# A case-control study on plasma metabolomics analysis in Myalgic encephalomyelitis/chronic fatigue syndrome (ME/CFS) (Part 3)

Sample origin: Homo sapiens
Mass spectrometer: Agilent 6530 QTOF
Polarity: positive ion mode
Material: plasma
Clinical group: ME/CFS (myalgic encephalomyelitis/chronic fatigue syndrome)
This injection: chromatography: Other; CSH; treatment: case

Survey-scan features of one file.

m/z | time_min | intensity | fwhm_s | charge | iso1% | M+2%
621.205 | 1.54 | 2.4e3 | 6 | - | - | -
301.147 | 1.54 | 5.5e3 | 4 | - | - | -
305.244 | 1.54 | 3.4e3 | 3 | - | - | -
276.196 | 1.54 | 3.4e3 | 10 | - | - | -
224.129 | 1.54 | 2.7e3 | 4 | - | - | -
299.259 | 1.54 | 2.4e3 | 3 | - | - | -
140.083 | 1.55 | 3.0e3 | 4 | - | - | -
392.351 | 1.55 | 2.7e3 | 5 | - | - | -
226.210 | 1.56 | 6.4e3 | 14 | - | - | -
218.125 | 1.56 | 3.0e3 | 14 | - | - | -
136.073 | 1.56 | 2.8e3 | 5 | - | - | -
246.237 | 1.56 | 2.6e3 | 5 | - | - | -
138.119 | 1.57 | 3.7e3 | 4 | - | - | -
348.308 | 1.57 | 2.8e3 | 4 | - | - | -
383.324 | 1.57 | 2.6e3 | 13 | - | - | -
390.272 | 1.58 | 2.6e3 | 3 | - | - | -
504.342 | 1.58 | 2.4e3 | 6 | - | - | -
139.123 | 1.59 | 4.2e3 | 13 | - | - | -
217.105 | 1.59 | 2.8e3 | 7 | - | - | -
302.149 | 1.59 | 2.7e3 | 6 | - | - | -
810.554 | 1.59 | 4.0e3 | 3 | 1 | 72 | -
144.171 | 1.59 | 3.2e3 | 6 | - | - | -
167.105 | 1.59 | 3.1e3 | 5 | - | - | -
854.583 | 1.59 | 2.6e3 | 3 | 1 | 82 | -
267.182 | 1.59 | 2.2e3 | 7 | - | - | -
766.533 | 1.60 | 6.6e3 | 3 | - | - | -
272.261 | 1.60 | 3.0e3 | 5 | - | - | -
256.175 | 1.60 | 2.7e3 | 7 | - | - | -
214.192 | 1.60 | 2.4e3 | 14 | - | - | -
722.506 | 1.61 | 6.8e3 | 4 | 1 | 42 | -
678.478 | 1.62 | 9.7e3 | 3 | 1 | 38 | -
360.254 | 1.62 | 5.2e3 | 3 | 1 | 28 | -
331.284 | 1.62 | 4.3e3 | 6 | - | - | -
214.090 | 1.62 | 3.5e3 | 10 | - | - | -
380.348 | 1.62 | 3.4e3 | 2 | - | - | -
367.265 | 1.62 | 3.1e3 | 15 | - | - | -
270.022 | 1.62 | 2.3e3 | 7 | - | - | -
634.451 | 1.63 | 9.1e3 | 4 | 1 | 43 | -
360.250 | 1.63 | 3.9e3 | 4 | 1 | 38 | -
590.425 | 1.64 | 1.0e4 | 4 | 1 | 48 | -
546.397 | 1.64 | 8.5e3 | 4 | 1 | 44 | -
332.329 | 1.64 | 6.8e3 | 3 | - | - | -
125.093 | 1.64 | 6.5e3 | 6 | - | - | -
240.227 | 1.64 | 2.4e3 | 9 | - | - | -
611.245 | 1.64 | 8.0e3 | 5 | 1 | 27 | -
523.883 | 1.64 | 4.5e3 | 12 | 1 | 33 | -
330.324 | 1.64 | 4.3e3 | 3 | - | - | -
705.183 | 1.64 | 4.0e3 | 3 | - | - | -
707.176 | 1.64 | 3.0e3 | 2 | - | - | -
502.370 | 1.65 | 9.0e3 | 4 | 1 | 28 | -
458.347 | 1.65 | 6.7e3 | 3 | - | - | -
611.241 | 1.65 | 6.2e3 | 3 | 1 | 36 | -
544.336 | 1.65 | 4.8e3 | 3 | 1 | 40 | -
414.324 | 1.65 | 3.8e3 | 3 | - | - | -
167.095 | 1.65 | 2.3e3 | 5 | - | - | -
628.315 | 1.66 | 3.6e3 | 4 | - | - | -
196.132 | 1.66 | 2.5e3 | 8 | - | - | -
197.173 | 1.66 | 2.4e3 | 4 | - | - | -
330.244 | 1.67 | 4.4e3 | 3 | - | - | -
228.107 | 1.67 | 3.2e3 | 30 | - | - | -
453.223 | 1.67 | 2.6e3 | 7 | - | - | -
551.924 | 1.67 | 2.5e3 | 4 | - | - | -
286.272 | 1.67 | 2.4e3 | 4 | - | - | -
572.368 | 1.67 | 2.2e3 | 2 | - | - | -
547.929 | 1.68 | 4.8e3 | 5 | - | - | -
152.054 | 1.68 | 2.7e3 | 7 | - | - | -
140.077 | 1.68 | 2.5e3 | 12 | - | - | -
242.120 | 1.69 | 5.4e3 | 10 | - | - | -
167.102 | 1.69 | 2.5e3 | 4 | - | - | -
239.154 | 1.70 | 3.3e3 | 6 | - | - | -
120.089 | 1.71 | 2.3e3 | 6 | - | - | -
566.944 | 1.72 | 2.5e3 | 26 | - | - | -
924.018 | 1.73 | 3.3e3 | 24 | - | - | -
308.207 | 1.73 | 2.6e3 | 9 | - | - | -
207.127 | 1.73 | 2.5e3 | 2 | - | - | -
212.191 | 1.73 | 6.8e3 | 4 | - | - | -
135.082 | 1.73 | 4.4e3 | 30 | - | - | -
138.124 | 1.73 | 4.1e3 | 8 | - | - | -
350.298 | 1.74 | 8.4e3 | 5 | - | - | -
228.107 | 1.74 | 3.8e3 | 7 | - | - | -
255.234 | 1.75 | 3.9e3 | 9 | - | - | -
482.361 | 1.76 | 7.2e3 | 4 | 1 | 28 | -
380.279 | 1.76 | 3.5e3 | 16 | - | - | -
179.119 | 1.76 | 2.4e3 | 7 | - | - | -
280.163 | 1.77 | 6.1e3 | 18 | - | - | -
348.308 | 1.77 | 3.3e3 | 5 | - | - | -
383.326 | 1.77 | 2.3e3 | 10 | - | - | -
523.885 | 1.78 | 3.2e3 | 4 | - | - | -
303.307 | 1.78 | 6.1e3 | 127 | - | - | -
258.101 | 1.78 | 5.5e3 | 41 | - | - | -
283.259 | 1.78 | 3.2e3 | 7 | - | - | -
270.021 | 1.78 | 2.6e3 | 7 | - | - | -
566.950 | 1.78 | 2.5e3 | 2 | - | - | -
331.282 | 1.80 | 4.8e3 | 16 | - | - | -
218.122 | 1.80 | 2.9e3 | 15 | - | - | -
290.266 | 1.80 | 2.6e3 | 10 | - | - | -
284.329 | 1.81 | 9.7e3 | 3 | 1 | 26 | -
162.114 | 1.81 | 3.5e3 | 8 | - | - | -
123.085 | 1.81 | 3.1e3 | 7 | - | - | -
338.091 | 1.81 | 2.5e3 | 12 | - | - | -
237.174 | 1.81 | 2.3e3 | 8 | - | - | -
242.122 | 1.82 | 5.2e3 | 13 | - | - | -
240.226 | 1.82 | 3.2e3 | 10 | - | - | -
222.117 | 1.82 | 2.5e3 | 3 | - | - | -
548.369 | 1.83 | 4.6e3 | 4 | 1 | 39 | -
356.351 | 1.83 | 3.1e3 | 5 | - | - | -
566.941 | 1.83 | 2.6e3 | 9 | - | - | -
338.098 | 1.83 | 2.4e3 | 3 | - | - | -
168.120 | 1.83 | 2.3e3 | 3 | - | - | -
599.243 | 1.84 | 1.0e4 | 4 | 1 | 36 | 48
532.336 | 1.84 | 6.3e3 | 4 | - | - | -
635.220 | 1.84 | 2.4e3 | 3 | - | - | -
695.160 | 1.85 | 4.6e3 | 4 | - | - | -
222.113 | 1.85 | 2.8e3 | 9 | - | - | -
146.153 | 1.85 | 2.8e3 | 17 | - | - | -
241.220 | 1.86 | 6.3e3 | 50 | - | - | -
616.314 | 1.86 | 3.9e3 | 4 | - | - | -
242.126 | 1.86 | 3.5e3 | 5 | - | - | -
302.149 | 1.86 | 2.9e3 | 4 | - | - | -
299.258 | 1.86 | 2.2e3 | 5 | - | - | -
167.101 | 1.87 | 3.0e3 | 5 | - | - | -
402.355 | 1.88 | 6.0e3 | 4 | - | - | -
253.238 | 1.88 | 5.3e3 | 21 | - | - | -
255.231 | 1.88 | 4.7e3 | 10 | - | - | -
272.262 | 1.88 | 3.1e3 | 5 | - | - | -
214.089 | 1.88 | 3.0e3 | 13 | - | - | -
162.118 | 1.88 | 2.9e3 | 5 | - | - | -
136.074 | 1.88 | 2.6e3 | 6 | - | - | -
533.906 | 1.88 | 2.6e3 | 13 | - | - | -
304.299 | 1.88 | 6.5e3 | 4 | - | - | -
559.951 | 1.89 | 3.6e3 | 4 | - | - | -
228.208 | 1.89 | 3.3e3 | 3 | - | - | -
748.039 | 1.90 | 3.3e3 | 24 | - | - | -
426.201 | 1.90 | 2.4e3 | 6 | - | - | -
600.467 | 1.91 | 4.6e3 | 3 | - | - | -
283.261 | 1.91 | 4.1e3 | 31 | - | - | -
415.211 | 1.91 | 2.5e3 | 3 | - | - | -
298.346 | 1.92 | 9.2e3 | 4 | - | - | -
138.124 | 1.92 | 4.9e3 | 14 | - | - | -
214.191 | 1.92 | 3.0e3 | 9 | - | - | -
276.197 | 1.92 | 2.9e3 | 6 | - | - | -
556.437 | 1.93 | 5.7e3 | 3 | 1 | 36 | -
280.160 | 1.93 | 5.2e3 | 7 | - | - | -
167.013 | 1.93 | 2.9e3 | 4 | - | - | -
367.267 | 1.93 | 2.8e3 | 19 | - | - | -
154.122 | 1.93 | 2.3e3 | 3 | - | - | -
512.413 | 1.93 | 5.3e3 | 2 | 1 | 32 | -
468.387 | 1.94 | 5.4e3 | 3 | - | - | -
372.342 | 1.94 | 3.0e3 | 4 | - | - | -
270.023 | 1.94 | 2.3e3 | 12 | - | - | -
424.361 | 1.95 | 5.4e3 | 3 | - | - | -
323.193 | 1.95 | 3.8e3 | 4 | - | - | -
338.091 | 1.95 | 2.8e3 | 14 | - | - | -
326.372 | 1.95 | 2.5e3 | 2 | - | - | -
336.313 | 1.96 | 5.1e3 | 1 | - | - | -
453.231 | 1.96 | 3.2e3 | 6 | - | - | -
228.203 | 1.96 | 2.9e3 | 2 | - | - | -
391.286 | 1.96 | 2.7e3 | 4 | - | - | -
272.147 | 1.96 | 2.4e3 | 8 | - | - | -
323.196 | 1.97 | 5.1e3 | 28 | - | - | -
566.947 | 1.97 | 3.4e3 | 13 | - | - | -
138.122 | 1.98 | 3.1e3 | 5 | - | - | -
217.107 | 1.98 | 2.3e3 | 6 | - | - | -
151.094 | 2.00 | 3.6e3 | 5 | - | - | -
228.105 | 2.00 | 3.3e3 | 12 | - | - | -
239.150 | 2.00 | 3.3e3 | 12 | - | - | -
327.254 | 2.00 | 3.0e3 | 3 | - | - | -
242.122 | 2.01 | 5.0e3 | 27 | - | - | -
666.434 | 2.01 | 2.8e3 | 4 | - | - | -
695.144 | 2.02 | 3.7e3 | 49 | - | - | -
453.227 | 2.02 | 3.5e3 | 13 | - | - | -
140.072 | 2.02 | 2.5e3 | 3 | - | - | -
125.100 | 2.03 | 7.1e3 | 4 | - | - | -
331.279 | 2.03 | 4.5e3 | 8 | - | - | -
214.194 | 2.03 | 2.8e3 | 6 | - | - | -
126.086 | 2.03 | 2.5e3 | 9 | - | - | -
272.258 | 2.03 | 4.1e3 | 6 | - | - | -
272.265 | 2.05 | 3.4e3 | 4 | - | - | -
330.331 | 2.05 | 2.4e3 | 5 | - | - | -
350.305 | 2.06 | 1.0e4 | 22 | - | - | -
255.235 | 2.06 | 3.9e3 | 3 | - | - | -
240.226 | 2.06 | 3.6e3 | 11 | - | - | -
123.082 | 2.06 | 2.3e3 | 5 | - | - | -
162.119 | 2.07 | 2.5e3 | 5 | - | - | -
525.370 | 2.08 | 8.0e3 | 4 | - | - | -
125.093 | 2.08 | 7.1e3 | 4 | - | - | -
270.021 | 2.08 | 2.5e3 | 23 | - | - | -
548.923 | 2.08 | 2.3e3 | 5 | - | - | -
391.283 | 2.09 | 2.7e3 | 5 | - | - | -
222.117 | 2.10 | 2.2e3 | 5 | - | - | -
351.307 | 2.11 | 3.0e3 | 10 | - | - | -
144.173 | 2.12 | 4.5e3 | 35 | - | - | -
544.368 | 2.12 | 2.7e3 | 3 | - | - | -
231.137 | 2.12 | 2.6e3 | 6 | - | - | -
383.324 | 2.12 | 2.6e3 | 5 | - | - | -
267.248 | 2.12 | 2.3e3 | 3 | - | - | -
166.101 | 2.13 | 4.7e3 | 5 | - | - | -
276.198 | 2.13 | 3.1e3 | 9 | - | - | -
280.162 | 2.14 | 6.6e3 | 45 | - | - | -
197.175 | 2.14 | 2.4e3 | 4 | - | - | -
214.190 | 2.15 | 2.9e3 | 6 | - | - | -
367.269 | 2.16 | 3.5e3 | 7 | - | - | -
406.249 | 2.16 | 2.9e3 | 4 | - | - | -
548.927 | 2.16 | 2.6e3 | 7 | - | - | -
559.948 | 2.17 | 3.6e3 | 34 | - | - | -
924.012 | 2.17 | 3.0e3 | 22 | - | - | -
250.987 | 2.18 | 6.0e3 | 36 | - | - | -
379.238 | 2.18 | 3.9e3 | 6 | - | - | -
228.108 | 2.19 | 3.9e3 | 6 | - | - | -
391.284 | 2.19 | 2.6e3 | 5 | - | - | -
331.282 | 2.20 | 5.0e3 | 15 | - | - | -
214.089 | 2.20 | 4.7e3 | 9 | - | - | -
474.341 | 2.22 | 4.8e3 | 3 | - | - | -
482.401 | 2.22 | 2.4e3 | 5 | - | - | -
430.386 | 2.23 | 2.2e3 | 5 | - | - | -
253.236 | 2.24 | 4.8e3 | 15 | - | - | -
144.175 | 2.25 | 3.6e3 | 3 | - | - | -
568.334 | 2.25 | 2.9e3 | 5 | - | - | -
120.092 | 2.25 | 2.7e3 | 6 | - | - | -
276.197 | 2.25 | 2.3e3 | 3 | - | - | -
546.353 | 2.26 | 7.2e3 | 4 | 1 | 47 | -
630.330 | 2.26 | 5.5e3 | 4 | 1 | 33 | -
1026.185 | 2.26 | 3.0e3 | 3 | - | - | -
228.204 | 2.26 | 3.0e3 | 2 | - | - | -
308.205 | 2.26 | 2.6e3 | 4 | - | - | -
205.189 | 2.27 | 4.3e3 | 31 | - | - | -
707.194 | 2.27 | 4.2e3 | 3 | 1 | 40 | 94
990.204 | 2.27 | 3.6e3 | 3 | 1 | 45 | -
214.192 | 2.27 | 3.1e3 | 8 | - | - | -
146.154 | 2.27 | 3.0e3 | 11 | - | - | -
651.232 | 2.27 | 2.6e3 | 4 | - | - | -
139.121 | 2.27 | 4.5e3 | 23 | - | - | -
162.119 | 2.27 | 3.1e3 | 8 | - | - | -
219.204 | 2.27 | 3.0e3 | 4 | - | - | -
649.235 | 2.27 | 2.3e3 | 5 | - | - | -
272.265 | 2.28 | 3.1e3 | 5 | - | - | -
453.231 | 2.29 | 3.7e3 | 7 | - | - | -
533.904 | 2.29 | 3.4e3 | 8 | - | - | -
658.511 | 2.29 | 2.5e3 | 2 | - | - | -
426.200 | 2.30 | 2.6e3 | 29 | - | - | -
570.457 | 2.31 | 3.0e3 | 5 | 1 | 42 | -
614.486 | 2.31 | 2.4e3 | 3 | - | - | -
153.135 | 2.32 | 2.3e3 | 7 | - | - | -
167.096 | 2.33 | 2.6e3 | 4 | - | - | -
388.275 | 2.33 | 2.3e3 | 3 | - | - | -
256.242 | 2.33 | 2.2e3 | 2 | - | - | -
376.304 | 2.34 | 7.6e3 | 2 | - | - | -
446.382 | 2.34 | 3.0e3 | 3 | - | - | -
350.304 | 2.35 | 9.2e3 | 4 | - | - | -
166.099 | 2.35 | 6.0e3 | 49 | - | - | -
438.377 | 2.36 | 5.6e3 | 3 | - | - | -
387.280 | 2.36 | 5.4e3 | 4 | - | - | -
548.925 | 2.36 | 3.5e3 | 21 | - | - | -
214.090 | 2.36 | 3.4e3 | 6 | - | - | -
924.018 | 2.36 | 3.3e3 | 16 | - | - | -
391.286 | 2.36 | 2.9e3 | 5 | - | - | -
371.243 | 2.36 | 2.7e3 | 4 | - | - | -
344.234 | 2.36 | 2.6e3 | 4 | - | - | -
222.116 | 2.37 | 2.4e3 | 3 | - | - | -
394.350 | 2.37 | 4.5e3 | 2 | - | - | -
650.436 | 2.37 | 3.6e3 | 6 | - | - | -
224.129 | 2.37 | 2.4e3 | 7 | - | - | -
255.233 | 2.38 | 4.2e3 | 22 | - | - | -
239.147 | 2.38 | 2.9e3 | 9 | - | - | -
123.080 | 2.38 | 2.3e3 | 6 | - | - | -
350.309 | 2.39 | 1.0e4 | 2 | - | - | -
125.096 | 2.39 | 7.0e3 | 8 | - | - | -
228.207 | 2.39 | 4.6e3 | 7 | - | - | -
550.387 | 2.42 | 3.2e3 | 4 | - | - | -
197.171 | 2.42 | 2.4e3 | 6 | - | - | -
348.307 | 2.42 | 2.4e3 | 5 | - | - | -
139.121 | 2.42 | 5.0e3 | 6 | - | - | -
228.109 | 2.42 | 3.2e3 | 6 | - | - | -
308.203 | 2.42 | 2.9e3 | 22 | - | - | -
214.190 | 2.42 | 2.8e3 | 6 | - | - | -
358.368 | 2.42 | 2.7e3 | 4 | - | - | -
323.195 | 2.43 | 6.0e3 | 35 | - | - | -
200.078 | 2.43 | 4.2e3 | 5 | - | - | -
162.117 | 2.43 | 3.4e3 | 5 | - | - | -
358.361 | 2.43 | 2.6e3 | 5 | - | - | -
218.123 | 2.43 | 2.3e3 | 4 | - | - | -
206.093 | 2.43 | 2.2e3 | 3 | - | - | -
136.071 | 2.44 | 2.8e3 | 11 | - | - | -
351.301 | 2.44 | 2.7e3 | 9 | - | - | -
276.199 | 2.45 | 2.4e3 | 4 | - | - | -
350.302 | 2.47 | 9.1e3 | 11 | - | - | -
253.238 | 2.47 | 6.0e3 | 23 | - | - | -
383.322 | 2.47 | 2.6e3 | 4 | - | - | -
428.372 | 2.47 | 6.8e3 | 4 | 1 | 33 | -
272.258 | 2.47 | 3.8e3 | 21 | - | - | -
258.099 | 2.48 | 4.6e3 | 14 | - | - | -
207.128 | 2.49 | 2.6e3 | 4 | - | - | -
283.262 | 2.50 | 3.7e3 | 14 | - | - | -
239.149 | 2.50 | 3.6e3 | 6 | - | - | -
123.085 | 2.50 | 2.4e3 | 5 | - | - | -
385.377 | 2.52 | 7.2e3 | 4 | 1 | 34 | -
138.125 | 2.52 | 4.1e3 | 6 | - | - | -
302.147 | 2.52 | 2.8e3 | 3 | - | - | -
162.115 | 2.52 | 2.7e3 | 5 | - | - | -
246.241 | 2.52 | 2.3e3 | 6 | - | - | -
139.121 | 2.52 | 4.8e3 | 5 | - | - | -
338.091 | 2.52 | 3.3e3 | 14 | - | - | -
348.311 | 2.52 | 3.3e3 | 3 | - | - | -
222.119 | 2.52 | 2.7e3 | 4 | - | - | -
276.195 | 2.52 | 2.7e3 | 5 | - | - | -
379.247 | 2.52 | 2.2e3 | 5 | - | - | -
205.187 | 2.53 | 3.2e3 | 13 | - | - | -
219.207 | 2.53 | 2.4e3 | 8 | - | - | -
224.130 | 2.54 | 3.0e3 | 5 | - | - | -
237.177 | 2.54 | 2.5e3 | 4 | - | - | -
346.273 | 2.55 | 7.4e3 | 2 | - | - | -
139.124 | 2.55 | 4.9e3 | 3 | - | - | -
352.249 | 2.55 | 2.7e3 | 11 | - | - | -
272.263 | 2.56 | 3.2e3 | 3 | - | - | -
374.360 | 2.56 | 2.7e3 | 5 | - | - | -
200.076 | 2.57 | 4.7e3 | 5 | - | - | -
242.119 | 2.57 | 4.7e3 | 4 | - | - | -
551.928 | 2.58 | 3.8e3 | 24 | - | - | -
312.361 | 2.60 | 7.0e3 | 3 | - | - | -
138.122 | 2.60 | 4.3e3 | 12 | - | - | -
228.105 | 2.60 | 4.2e3 | 7 | - | - | -
354.334 | 2.60 | 4.0e3 | 2 | - | - | -
508.861 | 2.61 | 2.2e3 | 15 | - | - | -
200.074 | 2.61 | 4.7e3 | 23 | - | - | -
536.915 | 2.61 | 2.3e3 | 5 | - | - | -
206.092 | 2.62 | 2.7e3 | 4 | - | - | -
219.204 | 2.62 | 2.6e3 | 19 | - | - | -
510.389 | 2.64 | 2.4e3 | 6 | - | - | -
217.109 | 2.64 | 2.3e3 | 6 | - | - | -
240.225 | 2.65 | 4.6e3 | 6 | - | - | -
354.332 | 2.65 | 3.2e3 | 3 | - | - | -
336.322 | 2.65 | 2.6e3 | 4 | - | - | -
301.286 | 2.65 | 2.5e3 | 3 | - | - | -
587.941 | 2.65 | 2.3e3 | 3 | - | - | -
377.213 | 2.66 | 9.4e3 | 3 | - | - | -
378.220 | 2.66 | 7.4e3 | 2 | - | - | -
197.176 | 2.66 | 3.2e3 | 9 | - | - | -
246.242 | 2.66 | 2.8e3 | 7 | - | - | -
231.139 | 2.66 | 2.6e3 | 7 | - | - | -
214.090 | 2.66 | 3.7e3 | 15 | - | - | -
302.142 | 2.66 | 2.3e3 | 5 | - | - | -
331.282 | 2.67 | 8.0e3 | 20 | 1 | 34 | -
146.154 | 2.67 | 2.6e3 | 17 | - | - | -
348.307 | 2.68 | 4.0e3 | 8 | - | - | -
502.822 | 2.68 | 2.7e3 | 26 | - | - | -
224.129 | 2.69 | 2.3e3 | 4 | - | - | -
258.099 | 2.70 | 5.3e3 | 2 | 1 | 26 | -
714.468 | 2.70 | 3.8e3 | 4 | - | - | -
267.248 | 2.70 | 3.5e3 | 8 | - | - | -
351.307 | 2.70 | 2.9e3 | 9 | - | - | -
125.095 | 2.71 | 7.0e3 | 7 | - | - | -
430.385 | 2.71 | 6.1e3 | 4 | - | - | -
136.068 | 2.71 | 3.6e3 | 14 | - | - | -
228.105 | 2.71 | 3.5e3 | 5 | - | - | -
357.300 | 2.71 | 2.7e3 | 3 | - | - | -
453.227 | 2.73 | 4.6e3 | 33 | - | - | -
338.093 | 2.74 | 4.2e3 | 23 | - | - | -
146.152 | 2.74 | 3.6e3 | 13 | - | - | -
440.216 | 2.75 | 3.1e3 | 9 | - | - | -
218.121 | 2.75 | 2.5e3 | 7 | - | - | -
414.320 | 2.76 | 1.0e4 | 4 | 1 | 21 | -
125.100 | 2.76 | 7.4e3 | 7 | - | - | -
258.098 | 2.76 | 4.6e3 | 8 | - | - | -
197.172 | 2.76 | 3.5e3 | 9 | - | - | -
242.227 | 2.79 | 2.3e3 | 11 | - | - | -
560.954 | 2.79 | 2.2e3 | 4 | - | - | -
520.367 | 2.80 | 7.8e3 | 3 | - | - | -
452.390 | 2.80 | 2.6e3 | 3 | - | - | -
408.365 | 2.81 | 2.6e3 | 3 | - | - | -
606.974 | 2.81 | 2.5e3 | 4 | - | - | -
381.290 | 2.81 | 2.4e3 | 16 | - | - | -
360.308 | 2.81 | 2.3e3 | 3 | - | - | -
226.211 | 2.81 | 9.8e3 | 52 | - | - | -
298.273 | 2.81 | 9.0e3 | 3 | - | - | -
376.340 | 2.81 | 6.3e3 | 11 | - | - | -
228.206 | 2.81 | 4.1e3 | 23 | - | - | -
276.198 | 2.82 | 4.1e3 | 18 | - | - | -
458.415 | 2.82 | 3.3e3 | 3 | - | - | -
367.266 | 2.83 | 4.7e3 | 22 | - | - | -
379.279 | 2.83 | 4.5e3 | 2 | - | - | -
444.402 | 2.83 | 3.8e3 | 2 | - | - | -
197.175 | 2.84 | 3.4e3 | 8 | - | - | -
339.288 | 2.84 | 3.3e3 | 3 | - | - | -
214.089 | 2.84 | 3.2e3 | 9 | - | - | -
162.114 | 2.84 | 2.9e3 | 5 | - | - | -
206.089 | 2.84 | 2.5e3 | 4 | - | - | -
217.103 | 2.84 | 2.2e3 | 4 | - | - | -
331.279 | 2.85 | 6.2e3 | 6 | - | - | -
228.106 | 2.85 | 4.6e3 | 8 | - | - | -
276.200 | 2.86 | 3.3e3 | 3 | - | - | -
554.176 | 2.87 | 6.0e3 | 3 | - | - | -
198.183 | 2.87 | 5.3e3 | 3 | - | - | -
270.242 | 2.87 | 4.8e3 | 2 | - | - | -
229.194 | 2.87 | 4.7e3 | 3 | - | - | -
214.190 | 2.87 | 4.3e3 | 9 | - | - | -
408.308 | 2.88 | 1.0e4 | 3 | 1 | 35 | -
445.390 | 2.88 | 7.8e3 | 2 | - | - | -
244.190 | 2.88 | 7.1e3 | 3 | - | - | -
459.413 | 2.88 | 6.7e3 | 2 | 1 | 34 | -
371.101 | 2.88 | 5.6e3 | 2 | - | - | -
